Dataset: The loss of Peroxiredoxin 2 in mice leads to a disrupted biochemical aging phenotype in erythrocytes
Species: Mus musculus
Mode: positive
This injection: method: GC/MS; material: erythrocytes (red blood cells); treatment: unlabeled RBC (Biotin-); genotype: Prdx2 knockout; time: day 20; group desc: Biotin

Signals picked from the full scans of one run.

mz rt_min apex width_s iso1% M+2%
328.5 15.56 8.8e4 1 - -
165.0 15.56 6.4e4 1 - -
326.0 15.56 9.5e4 3 - -
326.3 15.58 1.0e5 2 - -
133.1 15.58 2.3e5 11 - -
96.1 15.59 2.4e5 5 - -
132.5 15.59 1.4e5 1 - -
430.1 15.59 8.9e4 1 - -
279.3 15.60 8.0e4 2 - -
134.0 15.60 7.1e4 6 - -
205.1 15.61 1.4e5 3 - -
327.0 15.62 1.7e5 4 - -
355.1 15.62 1.6e5 7 - -
401.0 15.62 8.4e4 4 - -
203.9 15.62 8.0e4 2 - -
206.4 15.62 3.3e5 2 - -
55.1 15.62 7.2e4 3 - -
132.1 15.63 6.9e4 3 - -
95.4 15.63 6.5e4 2 - -
190.1 15.63 8.0e4 2 - -
283.1 15.63 1.7e5 4 - -
415.2 15.63 1.0e5 3 - -
117.3 15.65 8.6e4 2 - -
131.1 15.65 7.7e4 2 - -
340.4 15.65 1.1e5 3 - -
431.2 15.65 7.4e4 3 - -
222.2 15.65 7.3e4 2 - -
188.9 15.66 6.8e4 1 - -
280.7 15.67 3.0e5 2 - -
279.5 15.67 6.9e4 2 - -
119.1 15.68 7.9e4 2 - -
55.1 15.68 7.9e4 6 - -
59.1 15.68 7.1e4 6 - -
221.4 15.69 8.1e4 2 - -
190.2 15.69 1.1e5 2 - -
343.1 15.70 1.4e5 4 - -
280.0 15.70 7.0e4 2 - -
177.0 15.70 1.3e5 1 - -
117.0 15.70 8.1e4 5 - -
311.1 15.70 6.8e4 3 - -
266.6 15.70 6.5e4 2 - -
72.4 15.71 2.4e5 8 - -
146.6 15.71 2.2e5 2 - -
194.1 15.71 8.5e4 1 - -
132.1 15.71 8.1e4 1 - -
131.1 15.72 6.9e4 4 - -
222.2 15.73 7.7e4 2 - -
356.1 15.73 8.0e4 1 - -
400.9 15.73 7.9e4 2 - -
205.5 15.75 1.8e5 2 - -
190.7 15.75 1.3e5 3 - -
149.1 15.75 1.2e5 3 - -
280.0 15.75 9.8e4 2 - -
339.0 15.76 6.9e4 1 - -
205.1 15.77 1.4e5 2 - -
95.3 15.77 8.0e4 1 - -
249.1 15.77 7.6e4 2 - -
340.0 15.77 7.3e4 2 - -
205.9 15.78 1.8e5 2 - -
132.8 15.78 1.5e5 2 - -
146.4 15.78 1.5e5 2 - -
280.4 15.79 1.8e5 3 - -
194.3 15.79 7.2e4 1 - -
190.4 15.80 7.9e4 1 - -
193.8 15.80 7.0e4 1 - -
189.2 15.81 7.6e4 2 - -
220.8 15.81 7.1e4 1 - -
249.1 15.81 9.7e4 2 - -
328.1 15.81 6.7e4 3 - -
204.3 15.82 1.1e5 2 - -
103.0 15.82 7.8e4 3 - -
339.5 15.82 8.2e4 2 - -
203.3 15.82 6.8e4 3 - -
401.0 15.83 7.0e4 4 - -
356.1 15.84 7.6e4 2 - -
310.4 15.84 7.0e4 1 - -
163.0 15.84 9.3e4 6 - -
204.0 15.84 8.9e4 3 - -
95.2 15.84 8.6e4 3 - -
205.5 15.85 1.4e5 7 - -
96.9 15.85 9.0e4 7 - -
132.2 15.85 8.1e4 5 - -
71.6 15.85 7.4e4 1 - -
219.1 15.85 6.6e4 3 - -
204.6 15.85 8.5e4 2 - -
190.3 15.85 7.0e4 2 - -
135.0 15.85 1.1e5 3 - -
252.9 15.85 7.0e4 2 - -
177.0 15.86 1.1e5 3 - -
148.3 15.87 7.2e4 2 - -
72.2 15.87 2.0e5 2 - -
355.3 15.87 1.5e5 2 - -
119.0 15.87 1.4e5 1 - -
312.4 15.87 1.3e5 4 - -
117.0 15.87 7.2e4 1 - -
280.5 15.88 2.1e5 2 - -
205.1 15.88 1.2e5 6 - -
129.0 15.88 9.1e4 3 - -
310.7 15.88 7.7e4 3 - -
55.1 15.88 7.6e4 4 - -
327.1 15.89 1.9e5 3 - -
203.7 15.89 8.1e4 2 - -
399.3 15.89 6.8e4 1 - -
146.2 15.89 1.7e5 1 - -
355.1 15.89 1.7e5 5 - -
204.2 15.90 7.3e4 2 - -
203.1 15.90 6.9e4 3 - -
264.9 15.90 1.2e5 1 - -
430.1 15.91 9.5e4 2 - -
131.1 15.91 8.3e4 7 - -
190.1 15.91 8.3e4 1 - -
326.0 15.92 1.0e5 2 - -
431.1 15.92 6.6e4 2 - -
249.1 15.92 8.2e4 5 - -
72.4 15.93 2.0e5 4 - -
268.1 15.93 1.1e5 1 - -
415.0 15.93 8.8e4 2 - -
179.1 15.93 7.0e4 3 - -
250.5 15.93 6.4e4 2 - -
223.1 15.94 8.3e4 2 - -
57.1 15.94 7.3e4 2 - -
128.7 15.94 6.5e4 1 - -
280.5 15.96 1.4e5 2 - -
102.7 15.96 6.7e4 1 - -
251.1 15.96 7.6e4 7 - -
71.3 15.97 6.7e4 1 - -
325.0 15.97 1.8e5 2 - -
309.4 15.97 8.6e4 2 - -
326.2 15.97 8.4e4 4 - -
89.0 15.97 7.7e4 2 - -
356.1 15.97 6.9e4 2 - -
55.1 15.97 1.1e5 1 - -
190.3 15.97 7.6e4 1 - -
95.7 15.98 1.3e5 3 - -
210.2 15.98 6.5e4 2 - -
343.2 15.98 8.7e4 1 - -
119.0 15.98 8.3e4 2 - -
194.1 15.98 8.3e4 1 - -
72.0 15.99 1.0e5 3 - -
222.0 15.99 7.3e4 1 - -
83.0 15.99 7.0e4 1 - -
342.1 15.99 1.8e5 7 - -
163.0 15.99 7.7e4 3 - -
266.2 15.99 7.2e4 2 - -
220.7 15.99 6.5e4 2 - -
431.0 16.00 8.3e4 1 - -
357.1 16.00 9.5e4 1 - -
205.6 16.01 1.5e5 2 - -
415.3 16.01 7.7e4 2 - -
96.9 16.01 7.2e4 5 - -
134.1 16.01 6.7e4 3 - -
193.1 16.02 2.4e5 4 - -
180.2 16.02 7.2e4 2 - -
194.2 16.02 6.5e4 2 - -
77.0 16.03 9.7e4 3 - -
55.2 16.03 7.4e4 3 - -
204.6 16.04 1.0e5 5 - -
72.3 16.05 1.7e5 5 - -
265.2 16.05 1.3e5 3 - -
133.3 16.05 1.8e5 3 - -
81.0 16.05 6.9e4 1 - -
117.1 16.05 7.5e4 9 - -
249.1 16.06 8.4e4 4 - -
299.0 16.06 6.5e4 1 - -
430.1 16.06 1.1e5 3 - -
279.7 16.06 9.6e4 1 - -
326.0 16.07 8.0e4 4 - -
210.2 16.07 6.6e4 3 - -
146.5 16.07 1.3e5 1 - -
131.9 16.07 1.1e5 1 - -
131.2 16.08 7.0e4 4 - -
415.1 16.08 9.5e4 5 - -
280.1 16.09 1.2e5 2 - -
249.1 16.09 8.3e4 1 - -
190.3 16.10 1.3e5 1 - -
284.1 16.11 7.8e4 2 - -
72.4 16.11 2.6e5 1 - -
161.2 16.11 6.8e4 1 - -
146.6 16.12 2.0e5 1 - -
327.8 16.12 6.6e4 1 - -
249.0 16.12 9.6e4 4 - -
148.1 16.12 1.3e5 9 - -
430.4 16.12 6.5e4 5 - -
132.4 16.14 1.1e5 2 - -
265.2 16.14 1.1e5 1 - -
328.1 16.14 7.5e4 4 - -
204.2 16.14 8.4e4 2 - -
163.1 16.15 8.1e4 1 - -
339.9 16.15 9.9e4 2 - -
119.1 16.15 9.2e4 6 - -
324.4 16.15 7.0e4 3 - -
355.2 16.16 2.1e5 2 - -
117.1 16.16 7.7e4 3 - -
206.0 16.16 2.6e5 2 - -
96.0 16.17 3.6e5 3 - -
135.1 16.17 1.0e5 2 - -
340.2 16.17 8.7e4 10 - -
195.1 16.17 7.7e4 1 - -
251.0 16.17 8.9e4 3 - -
176.5 16.17 7.9e4 3 - -
146.1 16.18 1.0e5 5 - -
132.1 16.18 6.8e4 1 - -
210.2 16.18 9.6e4 1 - -
280.5 16.19 2.0e5 2 - -
55.1 16.19 7.7e4 1 - -
206.3 16.19 3.3e5 3 - -
401.1 16.20 7.1e4 3 - -
69.1 16.21 6.6e4 2 - -
95.8 16.21 2.2e5 2 - -
194.1 16.22 7.1e4 3 - -
72.0 16.22 1.3e5 2 - -
415.1 16.22 9.4e4 5 30 -
328.1 16.22 8.0e4 3 - -
280.0 16.22 1.0e5 4 - -
295.1 16.22 7.1e4 1 25 -
268.1 16.22 6.6e4 2 - -
204.7 16.23 7.9e4 2 - -
190.0 16.23 7.8e4 4 - -
117.2 16.23 6.6e4 1 - -
280.7 16.23 2.6e5 1 - -
76.9 16.23 6.8e4 1 - -
354.7 16.23 6.6e4 2 - -
431.2 16.24 8.2e4 3 - -
284.0 16.24 7.3e4 2 - -
251.1 16.24 9.4e4 4 - -
340.2 16.26 8.8e4 4 - -
430.2 16.26 8.2e4 3 - -
132.7 16.26 1.5e5 2 - -
96.9 16.26 7.9e4 3 - -
72.1 16.27 8.9e4 3 - -
210.2 16.27 7.9e4 3 - -
134.1 16.27 7.4e4 3 - -
280.6 16.27 3.0e5 3 - -
121.0 16.27 7.0e4 1 - -
78.0 16.28 7.0e4 3 - -
163.2 16.28 6.5e4 5 - -
135.1 16.29 1.5e5 2 10 -
204.8 16.30 1.2e5 3 - -
131.1 16.30 7.5e4 6 - -
203.9 16.30 6.9e4 1 - -
146.2 16.31 1.2e5 2 - -
162.9 16.31 6.5e4 2 - -
268.1 16.31 6.8e4 4 - -
219.1 16.31 6.7e4 2 - -
194.2 16.31 6.7e4 3 - -
266.1 16.32 7.9e4 2 - -
431.2 16.32 7.8e4 2 - -
133.3 16.32 1.4e5 1 - -
203.0 16.32 6.8e4 2 - -
340.6 16.32 1.4e5 3 - -
280.0 16.33 1.3e5 1 - -
148.1 16.33 1.3e5 7 - -
265.1 16.34 1.5e5 9 - -
342.1 16.34 1.7e5 9 - -
205.4 16.35 1.6e5 4 - -
354.8 16.35 1.2e5 4 - -
192.2 16.35 1.1e5 7 - -
264.9 16.35 1.0e5 1 - -
356.2 16.37 9.2e4 2 - -
129.1 16.37 2.0e5 2 - -
310.2 16.37 1.3e5 3 - -
431.2 16.37 9.3e4 1 - -
71.1 16.37 8.9e4 3 - -
128.4 16.37 7.3e4 1 - -
313.0 16.37 7.2e4 2 - -
310.6 16.38 1.6e5 2 - -
309.8 16.38 1.0e5 2 - -
69.2 16.38 8.7e4 2 - -
55.1 16.38 8.8e4 3 - -
57.1 16.38 8.0e4 2 - -
103.1 16.39 7.3e4 2 - -
204.3 16.40 8.7e4 3 - -
190.3 16.40 8.9e4 2 - -
77.1 16.40 1.0e5 1 - -
206.0 16.41 2.8e5 2 - -
280.3 16.42 1.4e5 2 - -
309.3 16.42 1.0e5 1 - -
355.1 16.42 1.8e5 3 - -
95.2 16.42 6.9e4 3 - -
340.4 16.42 1.2e5 5 - -
134.0 16.42 9.2e4 2 - -
326.0 16.43 1.0e5 2 - -
163.0 16.43 9.6e4 3 - -
415.2 16.43 9.4e4 2 - -
265.1 16.44 1.2e5 9 - -
162.4 16.44 7.4e4 2 - -
72.2 16.44 1.5e5 2 - -
205.5 16.45 1.6e5 3 - -
251.1 16.45 8.6e4 2 - -
253.1 16.46 7.5e4 1 - -
430.1 16.46 9.9e4 1 - -
132.1 16.46 6.6e4 4 - -
71.9 16.47 7.7e4 1 - -
221.1 16.47 2.2e5 6 - -
280.0 16.47 9.3e4 5 - -
222.1 16.47 7.2e4 3 - -
146.4 16.47 1.1e5 5 - -
117.1 16.47 6.4e4 1 - -
340.1 16.48 8.8e4 4 - -
324.4 16.48 7.9e4 2 - -
327.0 16.48 1.8e5 4 - -
342.1 16.48 1.6e5 7 - -
148.0 16.48 1.1e5 2 - -
161.2 16.48 6.8e4 2 - -
340.6 16.49 2.4e5 2 - -
429.1 16.49 1.6e5 3 - -
339.1 16.49 6.7e4 1 - -
75.8 16.49 6.5e4 1 - -
279.1 16.49 1.0e5 1 - -
149.0 16.49 1.0e5 8 - -
96.8 16.49 9.3e4 4 - -
342.8 16.49 8.3e4 1 - -
205.0 16.49 1.2e5 10 - -
59.1 16.49 1.0e5 1 - -
72.0 16.50 9.7e4 2 - -
280.5 16.51 1.9e5 2 - -
325.0 16.51 1.7e5 3 - -
343.1 16.51 9.8e4 10 - -
223.0 16.51 8.9e4 2 - -
428.6 16.51 8.3e4 2 - -
133.0 16.52 2.6e5 1 - -
117.1 16.52 8.9e4 2 - -
72.5 16.52 2.9e5 1 - -
203.9 16.52 6.9e4 2 - -
328.0 16.52 7.9e4 1 - -
135.1 16.53 1.0e5 4 - -
266.2 16.53 7.2e4 2 - -
249.2 16.53 6.5e4 2 - -
206.0 16.54 2.2e5 4 - -
72.2 16.54 1.4e5 1 - -
326.2 16.54 9.3e4 3 - -
354.8 16.55 9.3e4 2 - -
117.4 16.55 8.2e4 2 - -
146.1 16.55 6.5e4 4 - -
95.7 16.56 1.5e5 1 - -
149.3 16.56 7.6e4 3 - -
283.1 16.57 1.8e5 20 - -
177.0 16.57 1.0e5 2 - -
269.1 16.57 8.1e4 1 27 20
280.2 16.57 7.9e4 2 - -
268.1 16.57 7.4e4 2 - -
190.3 16.57 7.1e4 2 - -
295.0 16.57 7.3e4 1 - -
195.2 16.57 6.5e4 7 - -
205.2 16.58 1.5e5 8 - -
204.8 16.58 1.3e5 2 - -
118.9 16.58 8.8e4 4 - -
146.6 16.59 2.7e5 1 - -
267.0 16.59 1.7e5 2 - -
103.0 16.59 7.1e4 3 - -
206.4 16.59 3.0e5 2 - -
72.4 16.59 2.1e5 1 - -
204.3 16.59 9.6e4 2 - -
147.8 16.59 7.0e4 3 - -
162.9 16.59 6.6e4 2 - -
78.0 16.59 8.3e4 1 - -
95.4 16.59 7.4e4 1 - -
210.2 16.60 9.8e4 1 - -
327.3 16.61 9.3e4 2 - -
401.2 16.61 6.4e4 1 - -
193.1 16.61 2.2e5 16 - -
415.2 16.61 1.2e5 2 - -
163.2 16.61 7.0e4 3 - -
339.8 16.61 6.4e4 2 - -
191.1 16.63 3.1e5 11 - -
203.5 16.63 7.8e4 1 - -
129.2 16.63 6.4e4 3 - -
342.1 16.63 1.7e5 7 - -
340.2 16.64 1.3e5 3 - -
279.9 16.65 8.6e4 2 - -
251.2 16.65 9.6e4 2 - -
219.2 16.66 6.7e4 3 - -
55.2 16.66 6.6e4 2 - -
190.6 16.67 1.3e5 4 - -
326.1 16.67 1.1e5 3 - -
177.1 16.67 9.3e4 2 - -
429.9 16.67 8.8e4 1 - -
118.2 16.67 6.4e4 1 - -
163.1 16.67 9.2e4 2 - -
279.5 16.68 6.6e4 3 - -
268.2 16.68 6.5e4 2 - -
96.9 16.70 8.5e4 2 - -
430.2 16.70 9.4e4 2 - -
131.0 16.70 7.5e4 2 - -
313.0 16.71 6.8e4 1 - -
342.1 16.71 2.0e5 5 - -
266.1 16.71 6.5e4 2 - -
222.1 16.72 8.2e4 1 - -
149.1 16.72 8.2e4 2 - -
428.7 16.72 8.1e4 2 - -
265.0 16.73 1.2e5 7 - -
146.5 16.73 2.0e5 3 - -
145.7 16.73 8.0e4 2 - -
78.1 16.73 6.6e4 4 - -
203.2 16.74 8.5e4 1 - -
190.3 16.74 9.7e4 1 - -
59.1 16.74 8.3e4 3 - -
204.6 16.74 6.4e4 1 - -
95.2 16.74 7.9e4 1 - -
220.3 16.74 7.1e4 2 - -
